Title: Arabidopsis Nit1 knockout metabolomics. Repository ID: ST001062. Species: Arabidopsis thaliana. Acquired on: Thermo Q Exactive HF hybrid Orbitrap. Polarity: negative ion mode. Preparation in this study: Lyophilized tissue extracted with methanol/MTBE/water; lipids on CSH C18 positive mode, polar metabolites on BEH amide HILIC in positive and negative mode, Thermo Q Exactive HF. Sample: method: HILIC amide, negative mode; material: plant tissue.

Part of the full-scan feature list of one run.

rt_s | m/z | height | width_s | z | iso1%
86 | 117.054 | 2.9e5 | 2 | - | -
86 | 126.904 | 2.6e5 | 3 | - | -
86 | 98.024 | 1.2e6 | 3 | 1 | 4
86 | 112.985 | 7.8e5 | 13 | 1 | 8
86 | 231.014 | 4.2e5 | 3 | 1 | 9
87 | 165.022 | 3.3e5 | 3 | - | -
87 | 99.008 | 1.5e6 | 3 | 1 | 4
87 | 112.987 | 1.2e6 | 2 | 1 | 5
87 | 116.927 | 8.1e5 | 7 | - | -
87 | 279.011 | 7.9e5 | 3 | 1 | 8
87 | 236.005 | 6.3e5 | 5 | 1 | 7
87 | 347.026 | 3.0e5 | 3 | 1 | 13
88 | 239.031 | 2.5e6 | 3 | 1 | 11
88 | 251.992 | 1.7e6 | 3 | 1 | 6
88 | 216.015 | 1.2e6 | 3 | 1 | 9
88 | 277.123 | 8.2e5 | 3 | 1 | 12
88 | 302.027 | 7.9e5 | 3 | 1 | 10
88 | 313.100 | 6.4e5 | 3 | 1 | 13
88 | 208.985 | 6.4e5 | 13 | - | -
88 | 340.118 | 4.2e5 | 3 | 1 | 10
88 | 126.904 | 2.7e5 | 7 | - | -
88 | 85.028 | 2.6e5 | 4 | - | -
88 | 101.933 | 3.3e5 | 8 | - | -
88 | 134.894 | 3.3e5 | 3 | - | -
89 | 61.987 | 3.3e6 | 3 | - | -
89 | 100.932 | 2.8e6 | 12 | - | -
89 | 144.922 | 7.8e5 | 12 | - | -
89 | 115.920 | 7.0e5 | 12 | - | -
89 | 157.050 | 5.8e5 | 7 | - | -
90 | 329.052 | 3.2e5 | 3 | 1 | 12
90 | 111.044 | 3.7e6 | 3 | 1 | 6
91 | 116.927 | 6.0e5 | 4 | - | -
91 | 257.819 | 4.5e5 | 12 | - | -
91 | 84.950 | 3.6e5 | 6 | - | -
91 | 138.055 | 3.5e5 | 5 | 1 | 7
91 | 223.022 | 2.6e5 | 3 | - | -
91 | 178.036 | 3.3e6 | 2 | 1 | 6
91 | 255.822 | 4.9e5 | 12 | - | -
91 | 165.018 | 3.2e5 | 7 | 1 | 10
91 | 214.013 | 3.0e5 | 2 | - | -
92 | 61.987 | 3.6e6 | 6 | - | -
93 | 144.044 | 8.2e5 | 3 | 1 | 9
93 | 210.008 | 6.4e5 | 4 | 1 | 6
93 | 173.081 | 5.7e5 | 6 | 1 | 9
93 | 99.044 | 5.1e5 | 2 | 1 | 7
93 | 331.010 | 3.2e5 | 3 | - | -
93 | 303.991 | 3.1e5 | 3 | 1 | 11
94 | 173.020 | 7.1e5 | 3 | 1 | 6
94 | 83.024 | 6.9e5 | 2 | - | -
94 | 137.023 | 5.3e5 | 5 | 1 | 8
94 | 143.034 | 4.0e5 | 3 | - | -
94 | 128.958 | 3.1e5 | 6 | - | -
94 | 145.050 | 5.2e5 | 2 | - | -
94 | 139.050 | 4.6e5 | 2 | - | -
95 | 197.807 | 9.7e5 | 11 | 1 | 2
95 | 84.950 | 6.1e5 | 4 | - | -
95 | 195.810 | 8.0e5 | 12 | - | -
95 | 161.045 | 6.1e5 | 3 | 1 | 5
95 | 197.022 | 2.6e5 | 3 | - | -
96 | 82.953 | 1.8e6 | 6 | - | -
96 | 164.020 | 9.2e5 | 2 | - | -
97 | 61.987 | 3.6e6 | 7 | - | -
97 | 72.992 | 8.6e5 | 2 | - | -
97 | 100.003 | 6.0e5 | 4 | 1 | 4
97 | 83.024 | 1.4e6 | 5 | 1 | 4
97 | 205.035 | 9.7e5 | 23 | 1 | 9
97 | 186.113 | 6.4e5 | 12 | 1 | 10
98 | 226.003 | 9.2e5 | 3 | 1 | 7
98 | 72.992 | 7.5e5 | 3 | - | -
98 | 235.997 | 6.0e5 | 7 | 1 | 8
98 | 315.030 | 2.6e5 | 3 | 1 | 31
98 | 82.953 | 2.9e6 | 4 | - | -
98 | 184.061 | 2.8e6 | 3 | 1 | 9
98 | 134.864 | 2.1e6 | 1 | - | -
98 | 84.950 | 1.1e6 | 4 | - | -
98 | 283.982 | 2.7e5 | 5 | 1 | 10
98 | 127.003 | 2.5e5 | 14 | - | -
99 | 128.958 | 3.0e5 | 7 | - | -
99 | 155.873 | 4.4e5 | 5 | - | -
99 | 285.019 | 2.4e5 | 5 | 1 | 13
100 | 98.906 | 1.8e6 | 2 | - | -
100 | 123.901 | 3.1e5 | 4 | - | -
100 | 184.918 | 2.8e5 | 3 | - | -
100 | 136.862 | 3.1e6 | 3 | - | -
100 | 61.987 | 2.9e6 | 2 | - | -
100 | 232.764 | 2.8e6 | 2 | - | -
100 | 180.923 | 1.9e6 | 2 | 1 | 3
100 | 234.761 | 1.9e6 | 2 | - | -
100 | 230.766 | 1.5e6 | 2 | - | -
100 | 108.934 | 8.8e5 | 2 | - | -
100 | 236.759 | 6.3e5 | 2 | - | -
100 | 223.798 | 6.0e5 | 2 | 1 | 8
100 | 100.904 | 5.8e5 | 2 | - | -
100 | 138.859 | 4.6e5 | 3 | - | -
100 | 110.933 | 4.5e5 | 2 | - | -
100 | 189.837 | 4.2e5 | 2 | - | -
100 | 221.800 | 4.2e5 | 3 | - | -
100 | 64.944 | 3.9e5 | 2 | - | -
100 | 159.886 | 3.6e5 | 2 | - | -
100 | 187.839 | 3.5e5 | 2 | - | -
100 | 146.962 | 2.7e5 | 2 | - | -
100 | 89.940 | 2.5e5 | 3 | - | -
101 | 103.039 | 4.0e6 | 3 | - | -
101 | 159.065 | 1.1e6 | 2 | 1 | 7
101 | 169.833 | 7.9e5 | 5 | - | -
101 | 83.024 | 7.6e5 | 5 | - | -
101 | 167.836 | 7.3e5 | 5 | - | -
101 | 73.028 | 4.3e5 | 3 | - | -
101 | 171.831 | 4.0e5 | 5 | - | -
101 | 178.017 | 3.3e5 | 5 | - | -
101 | 157.871 | 2.5e5 | 5 | - | -
102 | 175.024 | 1.8e6 | 6 | 1 | 7
102 | 196.025 | 8.9e5 | 3 | 1 | 9
102 | 84.950 | 7.7e5 | 4 | - | -
102 | 195.810 | 6.7e5 | 16 | 1 | 2
102 | 297.138 | 5.9e5 | 11 | 1 | 14
102 | 155.034 | 3.4e5 | 5 | - | -
102 | 294.047 | 3.0e5 | 4 | 1 | 9
102 | 61.987 | 3.7e6 | 5 | - | -
102 | 115.002 | 2.2e6 | 16 | 1 | 6
102 | 137.035 | 1.3e6 | 5 | 1 | 6
102 | 197.807 | 8.9e5 | 16 | - | -
102 | 267.028 | 8.6e5 | 4 | 1 | 9
102 | 71.013 | 4.3e5 | 19 | - | -
102 | 199.804 | 4.0e5 | 16 | - | -
102 | 152.034 | 2.4e5 | 9 | - | -
103 | 165.030 | 6.5e5 | 3 | 1 | 8
103 | 93.045 | 2.7e5 | 4 | - | -
103 | 207.051 | 8.1e5 | 4 | 1 | 8
103 | 211.987 | 5.5e5 | 4 | - | -
103 | 171.011 | 2.9e5 | 8 | - | -
105 | 320.078 | 7.1e5 | 5 | 1 | 15
105 | 260.057 | 3.5e5 | 5 | 1 | 15
105 | 383.074 | 2.5e5 | 5 | 1 | 17
105 | 146.965 | 3.0e5 | 26 | - | -
105 | 356.055 | 2.5e5 | 5 | - | -
106 | 116.927 | 5.2e5 | 23 | - | -
106 | 144.922 | 6.2e5 | 17 | - | -
106 | 389.125 | 2.5e5 | 6 | 1 | 25
107 | 100.932 | 2.0e6 | 15 | - | -
107 | 115.920 | 5.3e5 | 13 | - | -
107 | 179.055 | 2.9e5 | 9 | - | -
109 | 208.985 | 5.5e5 | 14 | 1 | 7
109 | 112.984 | 5.4e5 | 8 | - | -
109 | 255.822 | 4.5e5 | 15 | - | -
109 | 257.819 | 4.5e5 | 15 | - | -
109 | 171.065 | 3.5e5 | 4 | 1 | 9
109 | 223.036 | 1.5e6 | 6 | 1 | 10
109 | 160.841 | 5.4e5 | 15 | - | -
110 | 111.008 | 4.1e5 | 8 | - | -
110 | 227.032 | 1.6e6 | 11 | 1 | 8
110 | 142.998 | 8.3e5 | 9 | 1 | 6
111 | 237.061 | 1.8e6 | 12 | 1 | 9
111 | 159.029 | 9.4e5 | 8 | - | -
111 | 191.055 | 8.8e5 | 8 | 1 | 8
111 | 99.008 | 7.3e5 | 11 | - | -
111 | 110.957 | 2.9e5 | 7 | - | -
111 | 89.023 | 2.8e5 | 3 | - | -
112 | 255.028 | 3.2e5 | 4 | 1 | 10
113 | 175.024 | 1.5e6 | 6 | - | -
113 | 162.838 | 5.1e5 | 15 | - | -
113 | 89.023 | 3.3e5 | 4 | - | -
113 | 127.003 | 2.7e5 | 13 | 1 | 10
113 | 241.012 | 2.5e5 | 11 | 1 | 13
113 | 166.050 | 2.5e5 | 11 | - | -
113 | 132.867 | 1.5e6 | 10 | - | -
113 | 110.975 | 9.3e5 | 4 | - | -
113 | 165.018 | 7.6e5 | 8 | - | -
113 | 115.002 | 5.9e5 | 4 | - | -
113 | 226.996 | 2.7e5 | 14 | - | -
114 | 129.018 | 3.9e6 | 3 | 1 | 5
114 | 183.006 | 2.2e6 | 3 | 1 | 6
114 | 99.008 | 5.4e5 | 4 | - | -
115 | 147.029 | 2.3e6 | 5 | 1 | 6
115 | 193.035 | 2.2e6 | 8 | - | -
115 | 299.090 | 4.4e5 | 3 | 1 | 13
115 | 132.867 | 1.6e6 | 4 | - | -
116 | 309.119 | 1.3e6 | 5 | 1 | 14
116 | 415.198 | 7.5e5 | 4 | 1 | 22
116 | 187.860 | 6.1e5 | 3 | - | -
116 | 189.857 | 4.2e5 | 3 | - | -
117 | 214.880 | 1.3e6 | 5 | 1 | 3
117 | 100.932 | 1.3e6 | 2 | - | -
118 | 326.109 | 1.1e6 | 4 | 1 | 14
118 | 221.874 | 5.3e5 | 6 | - | -
118 | 248.922 | 4.9e5 | 11 | - | -
118 | 364.115 | 3.0e6 | 4 | 1 | 16
118 | 301.119 | 1.5e6 | 5 | 1 | 18
118 | 294.047 | 7.4e5 | 6 | 1 | 9
118 | 134.894 | 4.2e5 | 7 | - | -
118 | 223.872 | 3.8e5 | 6 | - | -
118 | 444.078 | 2.8e5 | 5 | - | -
119 | 100.932 | 1.1e6 | 2 | - | -
119 | 91.002 | 1.6e6 | 6 | - | -
119 | 210.025 | 1.5e6 | 8 | 1 | 7
119 | 236.005 | 6.6e5 | 12 | - | -
119 | 496.132 | 2.5e5 | 4 | - | -
120 | 100.932 | 9.8e5 | 9 | - | -
121 | 128.034 | 1.9e6 | 8 | - | -
121 | 852.258 | 1.0e6 | 8 | 1 | 49
